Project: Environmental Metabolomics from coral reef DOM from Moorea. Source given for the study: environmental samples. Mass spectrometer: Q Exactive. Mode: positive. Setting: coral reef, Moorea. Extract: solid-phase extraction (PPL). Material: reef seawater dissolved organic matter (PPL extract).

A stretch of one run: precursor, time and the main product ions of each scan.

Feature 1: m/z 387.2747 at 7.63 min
MZ	Int.
79.0545	0.15
81.0701	0.31
85.1014	0.35
93.0700	0.27
95.0856	0.38
97.1013	0.13
99.0805	0.11
105.0700	0.12
107.0857	0.18
109.1014	0.14
113.0962	0.42
119.0856	0.13
121.1013	0.38
133.1012	0.12
139.1119	0.32
141.1274	0.14
147.1170	0.18
149.0963	0.16
165.1276	0.23
167.1068	0.11
183.1382	0.16
185.1176	0.16
203.1274	0.11
259.1543	0.15
277.2162	1.00
295.2267	0.45
351.2531	0.11
369.2636	0.12

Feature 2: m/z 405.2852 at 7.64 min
MZ	Int.
79.0544	0.07
81.0701	0.14
85.1013	0.16
93.0700	0.11
95.0491	0.07
95.0856	0.17
97.1012	0.09
99.0805	0.07
107.0856	0.11
109.1013	0.10
113.0961	0.23
121.1012	0.14
125.0961	0.11
139.1118	0.15
141.1274	0.08
147.1169	0.09
149.0963	0.08
165.1275	0.24
183.1381	0.09
185.1176	0.11
189.1123	0.10
259.1541	0.11
259.2054	0.08
277.2161	1.00
295.2265	0.45
351.2534	0.11
369.2638	0.15
387.2739	0.08

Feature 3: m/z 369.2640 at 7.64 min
MZ	Int.
81.0702	0.09
85.1014	0.06
93.0700	0.08
95.0493	0.20
95.0857	0.08
107.0858	0.08
109.0650	0.06
109.1014	0.11
113.0964	0.06
119.0856	0.08
121.1013	0.08
125.0963	0.05
131.0858	0.05
133.1013	0.08
135.1170	0.05
145.1014	0.05
147.1169	0.07
157.1008	0.06
159.1171	0.05
165.1277	0.47
171.1170	0.05
207.1383	0.06
259.2062	0.05
277.2163	1.00
295.2267	0.13
334.1723	0.06
351.2535	0.06
369.2616	0.06

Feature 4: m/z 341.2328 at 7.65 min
MZ	Int.
81.0702	0.55
89.0598	0.62
93.0700	0.53
95.0491	0.44
105.0702	0.53
107.0856	0.54
109.0650	1.00
119.0857	0.72
121.0649	0.45
121.1013	0.56
123.0803	0.71
131.0858	0.56
133.1012	0.53
145.1014	0.48
147.0809	0.65
149.0966	0.51
157.1017	0.48
161.0961	0.68
173.0966	0.53
175.1120	0.57
189.1273	0.44
203.1071	0.60
221.1165	0.46
231.1016	0.55
263.1283	0.57
273.1847	0.44
291.1232	0.46
291.1945	1.00

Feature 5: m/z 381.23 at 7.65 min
MZ	Int.
105.0703	0.12
107.0855	0.11
119.0858	0.11
133.1009	0.12
145.1012	0.12
157.1015	0.11
171.1170	0.12
173.0963	0.11
175.1119	0.11
185.1323	0.11
187.1121	0.15
215.1071	0.18
243.1384	0.16
257.1543	0.14
271.1351	0.14
285.1505	0.15
289.1446	0.14
299.1653	0.11
303.1608	0.19
317.1404	0.11
317.1764	0.15
321.1721	0.11
331.1557	0.15
345.1672	0.12
349.1670	0.16
363.1825	0.19
364.1839	0.11
381.2276	1.00

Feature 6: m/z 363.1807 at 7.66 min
MZ	Int.
95.0857	0.22
105.0703	0.21
107.0857	0.25
109.0650	0.21
119.0858	0.24
133.1012	0.22
145.1013	0.19
157.1012	0.26
173.0963	0.26
183.1172	0.29
187.1121	0.20
197.0965	0.19
197.1326	0.22
215.1071	0.22
225.1280	0.27
239.1432	0.26
243.1382	0.24
257.1538	0.27
271.1335	0.22
271.1686	0.23
285.1489	0.41
299.1642	0.35
303.1598	0.19
317.1754	0.37
327.1590	0.31
331.1543	0.30
345.1696	0.63
363.1799	1.00

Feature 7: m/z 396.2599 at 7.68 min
MZ	Int.
125.0963	0.07
215.1281	0.04
229.1436	1.00
273.1482	0.04
301.1431	0.07
315.1587	0.04
319.1536	0.04
329.1382	0.04
333.1691	0.06
347.1486	0.06
361.1645	0.11
361.2025	0.04
379.1744	0.12

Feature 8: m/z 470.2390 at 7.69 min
MZ	Int.
83.0495	0.47
99.0441	0.38
119.0857	0.46
133.1015	0.37
199.1118	0.39
203.1070	0.40
241.1225	0.43
269.1531	0.40
283.1333	0.39
297.1483	0.40
301.1429	0.44
311.1284	0.44
315.1596	0.45
325.1434	0.40
329.1387	0.45
333.1699	0.37
343.1537	0.57
357.1706	0.54
361.1653	0.40
375.1391	0.42
375.1836	0.69
385.1645	0.46
389.1573	0.44
403.1785	0.79
417.1908	0.58
421.1919	0.87
435.2076	1.00
447.3489	0.52

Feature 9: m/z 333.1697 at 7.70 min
MZ	Int.
81.0701	0.17
95.0493	0.17
105.0697	0.16
107.0854	0.19
109.0649	0.18
119.0856	0.15
123.0805	0.15
131.0859	0.17
133.1013	0.15
145.1013	0.18
157.1013	0.24
169.1016	0.18
171.1165	0.20
173.0965	0.15
185.1331	0.18
199.1121	0.20
205.1588	0.15
213.1284	0.18
227.1436	0.23
247.1690	0.17
255.1382	0.30
269.1539	0.27
273.1491	0.23
287.1640	0.29
301.1442	0.19
315.1592	0.37
315.1958	0.17
333.1692	1.00

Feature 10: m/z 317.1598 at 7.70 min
MZ	Int.
97.0649	0.21
99.0441	0.08
109.1013	0.06
123.0442	0.11
137.0599	0.07
139.0755	0.06
141.0547	1.00
155.0705	0.08
159.0655	0.34
165.0549	0.06
179.1068	0.04
183.0655	0.07
187.0603	0.82
195.1380	0.07
197.0808	0.05
197.1173	0.19
225.1115	0.09
227.1640	0.04
239.1273	0.16
243.1228	0.92
253.1428	0.07
257.1382	0.31
285.1324	0.16

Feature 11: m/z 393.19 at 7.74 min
MZ	Int.
81.0701	0.26
100.1122	0.57
105.0702	0.27
107.0854	0.28
119.0856	0.25
133.1015	0.25
157.1016	0.31
159.1169	0.25
171.1172	0.32
185.0963	0.26
199.1119	0.27
213.1279	0.29
255.1383	0.39
269.1539	0.40
283.1319	0.32
287.1647	0.24
297.1487	0.37
301.1437	0.32
315.1589	0.48
329.1746	0.29
333.1709	0.26
343.1539	0.32
347.1857	0.24
357.1691	0.24
358.2193	0.26
361.1650	0.32
375.1803	0.44
393.1910	1.00

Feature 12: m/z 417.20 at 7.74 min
MZ	Int.
95.0855	0.04
109.0651	0.05
295.1507	0.18
381.2255	1.00
417.1977	0.78

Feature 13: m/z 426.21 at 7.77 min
MZ	Int.
81.0701	0.35
95.0856	0.41
107.0856	0.48
109.1014	0.48
119.0857	0.45
121.1012	0.35
137.0961	0.49
171.1167	0.34
229.1219	0.34
243.1388	0.31
253.1231	0.47
271.1337	0.38
285.1495	0.46
299.1289	0.46
303.1603	0.49
313.1441	0.53
331.1553	0.70
345.1719	0.47
348.2914	0.32
349.1670	0.39
359.1505	0.68
359.1876	0.31
363.1810	0.48
373.1608	0.40
377.1611	0.88
391.1725	1.00
391.2231	0.39
409.1847	0.67

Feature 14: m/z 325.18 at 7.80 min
MZ	Int.
83.0492	0.05
93.0699	0.05
95.0855	0.05
99.0804	0.15
101.0597	0.07
105.0699	0.05
109.1012	0.07
111.0441	0.11
115.0754	0.06
119.0856	0.09
123.0805	0.08
129.0547	0.09
133.1014	0.05
137.0963	0.08
161.1326	0.06
175.1482	0.10
177.1274	0.29
185.1325	0.04
193.1588	0.30
203.1433	0.06
221.1538	1.00
239.1643	0.17
253.1799	0.13

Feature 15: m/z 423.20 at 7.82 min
MZ	Int.
83.0494	0.53
105.0700	0.66
107.0858	0.62
119.0861	0.53
121.1015	0.61
123.0806	0.57
145.1012	0.77
157.1015	0.75
159.1176	0.57
161.0969	0.55
163.0760	0.73
169.1037	0.94
171.1173	0.65
183.1178	0.53
215.1079	0.60
230.1177	1.00
232.2061	0.81
239.1439	0.56
257.1181	0.55
285.1491	0.62
313.1433	0.73
327.1595	0.72
345.1699	0.88
359.1865	0.62
363.1801	0.54
373.1650	0.87
387.1789	0.53
405.1889	0.69

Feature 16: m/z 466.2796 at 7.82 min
MZ	Int.
84.0446	0.09
102.0551	0.15
124.0759	0.08
125.0599	0.04
142.0864	0.10
222.1497	0.05
234.1491	0.10
448.2698	1.00
466.2811	0.69

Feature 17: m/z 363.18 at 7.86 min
MZ	Int.
83.0492	0.20
107.0857	0.26
119.0855	0.21
145.1013	0.25
157.1015	0.25
159.1171	0.23
161.0963	0.25
171.1172	0.26
183.1163	0.30
197.1324	0.22
203.1064	0.20
211.1123	0.23
225.1280	0.29
229.1220	0.23
239.1433	0.26
243.1381	0.28
257.1540	0.27
271.1329	0.26
271.1678	0.23
285.1483	0.40
299.1639	0.35
303.1588	0.35
313.1430	0.31
317.1750	0.32
327.1592	0.30
331.1539	0.23
345.1697	0.54
363.1797	1.00

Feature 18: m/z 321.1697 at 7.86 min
MZ	Int.
107.0859	0.21
119.0856	0.24
121.1013	0.22
131.0856	0.20
133.1014	0.24
145.1010	0.22
157.1014	0.26
159.1172	0.31
171.1174	0.20
173.0964	0.26
173.1324	0.23
187.1118	0.25
201.0909	0.20
201.1273	0.28
203.1070	0.21
215.1072	0.24
215.1435	0.21
229.1224	0.26
243.1381	0.41
247.1314	0.20
257.1539	0.35
261.1480	0.35
275.1642	0.32
285.1485	0.27
289.1431	0.30
303.1588	0.59
303.1950	0.21
321.1693	1.00

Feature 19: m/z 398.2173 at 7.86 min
MZ	Int.
121.1012	0.25
173.0960	0.32
215.1076	0.25
229.1228	0.26
243.1381	0.36
257.1535	0.41
261.1489	0.33
271.1329	0.44
275.1626	0.31
285.1486	0.56
289.1431	0.34
303.1217	0.35
303.1591	0.86
307.1536	0.25
313.1431	0.29
317.1744	0.49
321.1325	0.26
321.1697	0.42
331.1535	0.68
335.1475	0.27
335.1852	0.51
345.1696	0.48
349.1275	0.46
349.1649	1.00
363.1422	0.39
363.1803	0.95
381.1510	0.30
381.1914	0.85

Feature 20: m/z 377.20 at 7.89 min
MZ	Int.
107.0857	0.27
109.0649	0.26
119.0857	0.25
123.0805	0.26
157.1016	0.27
159.1168	0.27
171.1171	0.26
183.1166	0.25
187.1120	0.26
197.1326	0.27
211.1119	0.27
215.1080	0.24
225.1281	0.26
229.1229	0.26
239.1435	0.28
257.1166	0.26
271.1330	0.28
281.1537	0.28
299.1640	0.49
313.1793	0.25
317.1748	0.25
327.1591	0.38
331.1903	0.36
341.1747	0.24
345.1707	0.35
359.1473	0.26
359.1864	0.54
377.1957	1.00

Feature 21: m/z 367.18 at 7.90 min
MZ	Int.
95.0855	0.34
107.0857	0.42
121.1010	0.32
131.0856	0.35
133.1012	0.35
135.0806	0.35
145.1013	0.41
157.1014	0.45
161.0964	0.32
171.1168	0.35
185.1327	0.32
187.1119	0.38
201.1275	0.39
211.1127	0.34
215.1071	0.36
229.1228	0.52
243.1375	0.39
247.1328	0.32
257.1172	0.41
271.1332	0.41
275.1277	0.40
289.1435	0.49
307.1543	0.34
331.1903	0.34
335.1489	0.37
349.1646	0.32
350.1670	0.41
367.1757	1.00

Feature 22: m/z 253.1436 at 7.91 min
MZ	Int.
81.0701	0.09
91.0310	0.20
91.0544	0.09
93.0700	0.10
95.0856	0.13
99.0806	0.31
105.0701	0.12
109.0651	0.09
109.1013	0.10
119.0857	0.22
123.0806	0.18
133.1014	0.15
137.0963	0.17
141.0549	0.13
147.1171	0.12
151.0757	0.11
175.1120	0.13
175.1485	0.12
177.1276	0.70
179.0710	0.10
193.1589	0.50
197.0809	0.20
203.1068	0.10
207.1382	0.36
221.1191	0.31
221.1539	1.00
235.1328	0.11
253.1436	0.32

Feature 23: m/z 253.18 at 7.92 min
MZ	Int.
79.0544	0.06
81.0337	0.06
81.0700	0.05
91.0542	0.06
93.0700	0.05
95.0855	0.08
99.0805	0.25
105.0699	0.08
107.0855	0.04
109.1013	0.05
119.0856	0.15
123.0804	0.13
133.1012	0.08
137.0961	0.13
141.0910	0.06
175.1482	0.11
177.1274	0.66
179.1431	0.06
193.1587	0.47
203.1433	0.04
221.1538	1.00
253.1794	0.11

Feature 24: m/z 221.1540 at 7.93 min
MZ	Int.
79.0544	0.11
81.0701	0.07
91.0543	0.08
93.0700	0.09
95.0492	0.08
95.0855	0.12
99.0805	0.21
105.0699	0.11
107.0491	0.07
107.0857	0.06
119.0856	0.15
121.0648	0.06
123.0805	0.16
133.1013	0.14
137.0961	0.13
147.0804	0.06
147.1169	0.09
161.0598	0.07
161.0963	0.16
161.1324	0.09
175.1119	0.07
175.1483	0.12
177.1275	1.00
189.0914	0.06
189.1273	0.06
193.1588	0.74
203.1432	0.07
221.1536	0.74

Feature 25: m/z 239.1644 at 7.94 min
MZ	Int.
91.0543	0.15
93.0699	0.15
95.0855	0.26
97.0649	0.21
99.0805	0.25
105.0700	0.18
109.1013	0.21
111.0441	0.21
113.0597	0.15
113.0960	0.18
119.0856	0.42
123.0805	0.22
133.1012	0.27
137.0600	0.15
137.0962	0.26
155.1067	0.26
161.0961	0.23
161.1326	0.17
163.1118	0.38
165.0909	0.20
175.1481	0.17
177.1275	0.35
179.1068	0.66
193.1588	0.88
203.1431	0.21
207.1023	0.23
221.1537	1.00
239.1644	0.76

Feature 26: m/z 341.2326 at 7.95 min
MZ	Int.
79.0544	0.15
81.0700	0.35
93.0699	0.23
95.0491	0.20
95.0856	0.14
107.0855	0.16
109.0649	1.00
119.0856	0.18
121.0649	0.13
121.1012	0.17
123.0804	0.26
131.0855	0.19
133.1012	0.19
135.0804	0.14
135.1168	0.13
145.1014	0.21
149.0960	0.19
157.1012	0.15
159.1168	0.23
161.0959	0.17
163.1117	0.16
175.1118	0.14
177.1274	0.17
219.1383	0.18
273.1848	0.33
291.1953	0.79
305.2105	0.30
323.2222	0.15

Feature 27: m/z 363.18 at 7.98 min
MZ	Int.
81.0702	0.23
88.0215	0.18
105.0699	0.19
107.0853	0.17
109.0650	0.18
157.1012	0.18
159.1165	0.18
171.1167	0.19
183.1167	0.18
187.1266	0.28
197.1324	0.19
225.1282	0.26
229.1228	0.18
239.1435	0.22
243.1374	0.18
257.1533	0.24
267.1386	0.19
271.1333	0.22
271.1669	0.24
285.1482	0.34
299.1642	0.31
303.1589	0.25
313.1427	0.22
317.1747	0.21
327.1585	0.18
331.1534	0.27
345.1683	0.35
363.1818	1.00

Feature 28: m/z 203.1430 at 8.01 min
MZ	Int.
81.0698	0.05
83.0856	0.07
91.0542	0.07
93.0699	0.08
97.1013	0.10
105.0699	0.12
107.0854	0.07
117.0697	0.06
119.0858	0.19
125.0959	0.13
129.0696	0.08
131.0854	0.07
133.0647	0.05
133.1011	0.09
143.0855	0.17
145.1014	0.05
147.0806	0.18
147.1169	0.11
157.0862	0.08
157.1011	0.15
159.1170	0.16
161.0962	0.47
161.1323	0.06
175.1122	0.09
175.1485	0.08
185.0967	0.05
185.1322	0.15
203.1436	1.00

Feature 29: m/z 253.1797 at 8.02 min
MZ	Int.
79.0544	0.05
81.0700	0.05
85.1013	0.09
91.0542	0.04
93.0699	0.04
95.0856	0.07
99.0805	0.10
101.0598	0.05
105.0700	0.06
109.1012	0.05
113.0961	0.10
119.0856	0.09
123.0805	0.10
125.0598	0.10
129.0547	0.05
133.1012	0.06
137.0961	0.06
139.0753	0.05
151.0755	0.11
161.1324	0.04
175.1482	0.07
177.1274	0.22
179.1431	0.18
193.1587	0.25
203.1431	0.07
221.1538	1.00
253.1794	0.08

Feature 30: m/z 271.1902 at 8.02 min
MZ	Int.
79.0545	0.06
81.0701	0.24
85.1013	0.28
93.0700	0.07
95.0856	0.22
97.0649	0.07
99.0805	0.15
101.0597	0.10
109.0649	0.08
109.1013	0.07
111.0441	0.11
113.0961	0.43
119.0855	0.09
123.0805	0.07
129.0547	0.24
133.1012	0.07
137.0599	0.06
137.0961	0.08
141.0910	0.12
155.1067	0.08
161.1326	0.08
175.1483	0.08
177.1275	0.20
179.1430	0.06
193.1588	0.35
221.1538	1.00
253.1797	0.07
271.1887	0.31

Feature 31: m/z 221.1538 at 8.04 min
MZ	Int.
81.0701	0.13
91.0541	0.14
93.0699	0.19
95.0855	0.16
105.0700	0.31
107.0855	0.14
113.0597	0.11
119.0856	0.45
121.1013	0.16
123.0806	0.13
133.1013	0.38
143.0856	0.11
147.0805	0.23
147.1169	0.20
151.0756	0.11
161.0602	0.17
161.0962	0.37
161.1325	0.44
165.0913	0.26
175.1121	0.16
175.1481	0.36
177.1276	0.22
179.1064	0.13
189.0912	0.11
193.1588	0.74
203.1066	0.12
203.1432	0.29
221.1535	1.00

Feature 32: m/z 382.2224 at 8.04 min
MZ	Int.
125.0578	0.07
139.0733	0.07
147.1149	0.08
161.1324	0.04
193.1225	0.05
195.1379	0.08
217.1227	0.07
245.1171	0.06
255.1742	0.06
273.1844	0.18
283.1691	0.08
291.1947	0.18
301.1794	0.23
305.1372	0.05
319.1895	0.18
329.1740	0.07
333.1700	0.07
347.1505	0.05
347.1857	1.00
365.1588	0.04
365.1967	0.51
382.2275	0.07

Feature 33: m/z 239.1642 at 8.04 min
MZ	Int.
81.0701	0.17
93.0699	0.22
95.0856	0.25
97.0650	0.19
99.0807	0.18
105.0335	0.20
105.0698	0.25
107.0856	0.19
109.0651	0.15
109.1013	0.25
111.0442	0.19
119.0856	0.49
121.1014	0.18
123.0803	0.23
133.1013	0.39
137.0961	0.29
147.0806	0.17
161.0963	0.36
161.1326	0.23
165.0913	0.24
175.1484	0.21
177.1273	0.22
179.1067	0.38
193.1587	0.68
207.1017	0.25
221.1197	0.18
221.1537	1.00
239.1651	0.49

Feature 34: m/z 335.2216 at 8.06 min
MZ	Int.
81.0701	0.22
95.0856	0.28
109.1013	0.16
119.0855	0.21
133.1011	0.20
145.1012	0.18
157.1012	0.17
159.1168	0.25
167.0704	0.20
171.1169	0.33
173.1327	0.39
185.1326	0.20
187.1119	0.16
197.1327	0.17
199.1484	0.19
205.1224	0.34
215.1432	0.16
217.1227	0.26
219.1382	0.35
243.1379	0.41
253.1950	0.16
257.1536	0.17
281.1896	0.19
299.2004	0.41
305.2108	0.52
317.1748	0.17
317.2104	1.00
335.2220	0.53

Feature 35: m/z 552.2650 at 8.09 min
MZ	Int.
87.0443	0.34
105.0547	0.04
155.0704	1.00
173.0813	0.26
191.0914	0.10
241.1066	0.10
259.1174	0.27
277.1283	0.10
345.1559	0.11
363.1647	0.09
447.3469	0.06

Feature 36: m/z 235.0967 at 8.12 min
MZ	Int.
81.0337	0.04
91.0544	0.02
95.0492	0.15
105.0699	0.05
109.0285	0.06
111.0442	0.03
119.0856	0.09
123.0441	0.14
129.0699	0.04
133.0648	0.09
133.1010	0.02
147.0805	0.12
157.1014	0.02
161.0598	0.21
161.0961	0.03
175.0754	0.20
175.1114	0.04
189.0908	0.03
189.1275	0.02
193.0863	0.02
203.0702	0.06
203.1067	0.02
204.0783	0.13
205.0497	0.03
217.0861	0.08
220.0733	0.04
221.0809	0.04
235.0964	1.00

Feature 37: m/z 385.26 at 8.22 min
MZ	Int.
81.0698	0.08
83.0490	0.08
95.0853	0.07
97.0644	0.07
107.0853	0.08
109.0645	0.09
119.0854	0.10
121.0646	0.08
121.1009	0.08
123.0803	0.10
133.1013	0.10
135.0800	0.08
145.1010	0.09
147.0798	0.07
147.1165	0.07
159.1164	0.08
161.0960	0.08
163.0752	0.09
173.0957	0.11
191.1062	0.08
201.0908	0.08
215.1061	0.09
229.1222	0.09
247.1328	0.07
275.1267	0.07
302.9923	0.09
336.1493	0.08
385.2545	1.00

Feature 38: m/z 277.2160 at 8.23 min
MZ	Int.
79.0545	0.17
81.0701	0.24
93.0699	0.32
95.0856	0.24
105.0698	0.14
107.0856	0.26
109.1012	0.19
119.0856	0.19
121.1013	0.23
133.1013	0.19
135.1170	0.20
143.0856	0.15
145.1015	0.17
147.1169	0.20
149.0965	0.16
149.1324	0.14
157.1013	0.16
159.1166	0.13
171.1168	0.18
185.1328	0.15
199.1122	0.16
203.1432	0.14
217.1228	0.22
231.1380	0.17
245.1172	0.14
259.1329	0.20
259.2047	0.15
277.2159	1.00

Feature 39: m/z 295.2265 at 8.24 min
MZ	Int.
79.0543	0.12
81.0701	0.22
93.0699	0.21
95.0855	0.18
97.1012	0.18
105.0699	0.13
107.0855	0.22
109.1012	0.26
119.0855	0.17
121.1013	0.14
125.0961	0.22
133.1011	0.20
135.0805	0.27
135.1169	0.12
145.1014	0.11
147.1168	0.16
151.1117	0.15
157.1014	0.11
165.1275	0.18
173.1325	0.13
175.1121	0.15
189.1120	0.22
203.1066	0.14
217.0414	0.14
217.1226	0.13
235.1325	0.16
277.2157	0.63
295.2258	1.00

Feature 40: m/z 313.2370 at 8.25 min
MZ	Int.
79.0542	0.08
81.0701	0.22
85.1013	0.84
91.0543	0.11
93.0699	0.15
95.0856	0.32
97.1012	0.09
99.0805	0.14
105.0699	0.14
107.0855	0.17
109.1014	0.11
113.0961	1.00
119.0855	0.15
121.1012	0.36
131.0856	0.12
133.1010	0.12
139.1118	0.19
147.1169	0.22
149.0960	0.18
155.1066	0.12
165.1275	0.25
167.1068	0.13
175.1121	0.09
183.1379	0.13
185.1173	0.09
277.2157	0.34
295.2265	0.57
313.2345	0.13

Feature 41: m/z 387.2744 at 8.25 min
MZ	Int.
81.0702	0.84
83.0492	0.50
93.0699	0.80
95.0855	0.77
105.0699	0.65
107.0856	0.83
109.0648	0.50
111.0442	0.92
113.0961	0.60
119.0858	0.66
121.1015	0.86
123.0806	0.52
133.1014	0.60
145.1013	0.57
147.1171	0.47
149.0963	0.50
157.1010	0.58
159.1168	0.52
169.1015	0.55
171.1178	0.57
187.1118	0.53
201.1121	0.69
209.1329	0.48
215.1073	0.65
225.1279	0.47
277.2169	1.00
369.1657	0.58
369.2065	0.46

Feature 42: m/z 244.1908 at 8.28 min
MZ	Int.
81.0701	0.05
83.0857	0.07
93.0700	0.06
107.0856	0.06
121.1012	0.05
149.1326	0.27
159.1170	0.05
166.1591	0.20
167.1432	0.12
184.1699	0.04
194.1541	0.05
212.1647	1.00

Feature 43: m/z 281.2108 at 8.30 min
MZ	Int.
81.0700	0.09
83.0856	0.08
91.0543	0.08
93.0699	0.14
95.0491	0.08
95.0855	0.11
99.0804	0.26
105.0698	0.08
107.0855	0.07
109.1011	0.08
111.0806	0.07
113.0961	0.09
119.0856	0.10
121.1012	0.07
133.1012	0.16
135.0805	0.07
135.1168	0.08
137.0962	0.10
145.0841	0.07
147.1169	0.09
151.1118	1.00
161.0958	0.07
165.1274	0.12
203.1797	0.08
221.1163	0.07
249.1121	0.10
249.1849	0.52
281.2097	0.84

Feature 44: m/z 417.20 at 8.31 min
MZ	Int.
239.1254	0.14
363.2144	0.10
381.2250	0.52
417.1996	1.00

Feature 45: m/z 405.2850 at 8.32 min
MZ	Int.
79.0544	0.05
81.0700	0.13
85.1013	0.10
93.0699	0.10
95.0491	0.06
95.0855	0.17
99.0805	0.07
107.0856	0.07
113.0961	0.13
119.0855	0.05
121.1012	0.17
139.1118	0.14
147.1169	0.10
151.1118	0.10
161.1325	0.05
165.1275	0.19
183.1380	0.08
193.1225	0.05
203.1277	0.08
221.1536	0.05
241.1434	0.07
259.1540	0.08
259.2053	0.06
277.2160	1.00
295.2265	0.18
351.2533	0.13
369.2638	0.20
387.2741	0.14

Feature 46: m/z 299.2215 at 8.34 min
MZ	Int.
81.0701	0.58
83.0857	0.80
93.0698	0.57
95.0856	0.74
105.0699	0.53
107.0856	0.82
109.1012	0.51
111.0805	0.53
119.0857	0.96
121.1013	0.54
123.0806	0.50
133.1012	1.00
137.0964	0.57
139.0753	0.50
143.0856	0.47
147.0811	0.57
151.1120	0.64
159.1171	0.46
161.0966	0.63
189.0911	0.82
203.1068	0.46
203.1797	0.51
221.1154	0.59
225.1644	0.47
235.0967	0.60
249.1849	0.78
253.1581	0.46
281.1533	0.73

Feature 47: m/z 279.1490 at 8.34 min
MZ	Int.
144.0808	1.00
201.0463	0.09
219.0571	0.89

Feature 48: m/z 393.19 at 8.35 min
MZ	Int.
95.0492	0.28
95.0856	0.32
105.0702	0.34
107.0859	0.30
109.0651	0.35
119.0857	0.36
121.0648	0.31
123.0803	0.29
133.1011	0.30
157.1010	0.32
165.0911	0.28
171.1163	0.32
185.1323	0.27
213.1276	0.28
241.1226	0.33
255.1383	0.52
269.1542	0.29
273.1481	0.28
287.1644	0.34
297.1480	0.45
301.1435	0.27
315.1584	0.53
333.1689	0.29
343.1543	0.37
347.1868	0.29
361.1630	0.45
375.1814	0.30
393.1928	1.00

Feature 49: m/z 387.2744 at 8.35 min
MZ	Int.
79.0544	0.14
81.0701	0.26
85.1013	0.29
93.0699	0.26
95.0856	0.45
105.0699	0.12
107.0856	0.20
109.1012	0.14
113.0961	0.43
119.0856	0.12
121.1012	0.40
125.0961	0.11
133.1013	0.14
139.1118	0.31
147.1168	0.21
149.0964	0.15
165.1275	0.27
183.1379	0.11
185.1174	0.18
189.1122	0.10
193.1226	0.12
203.1273	0.10
259.1540	0.18
259.2057	0.10
277.2160	1.00
295.2265	0.46
351.2535	0.13
369.2643	0.17

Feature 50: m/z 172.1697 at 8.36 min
MZ	Int.
116.1071	0.17
130.1591	0.17
172.1697	1.00

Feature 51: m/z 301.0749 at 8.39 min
MZ	Int.
81.0700	0.10
93.0701	0.08
95.0856	0.11
105.0701	0.07
109.0649	0.09
109.1012	0.07
119.0856	0.10
121.1015	0.06
133.1012	0.11
145.1007	0.08
147.0809	0.06
159.1174	0.08
173.0966	0.06
185.1327	0.07
195.1170	0.08
199.1118	0.09
213.1278	0.06
223.1124	0.07
227.1078	0.09
227.1436	0.06
237.1641	0.08
241.1227	0.08
241.1601	0.07
255.1386	0.11
255.1746	0.06
283.1383	0.09
283.1705	0.11
301.0753	1.00
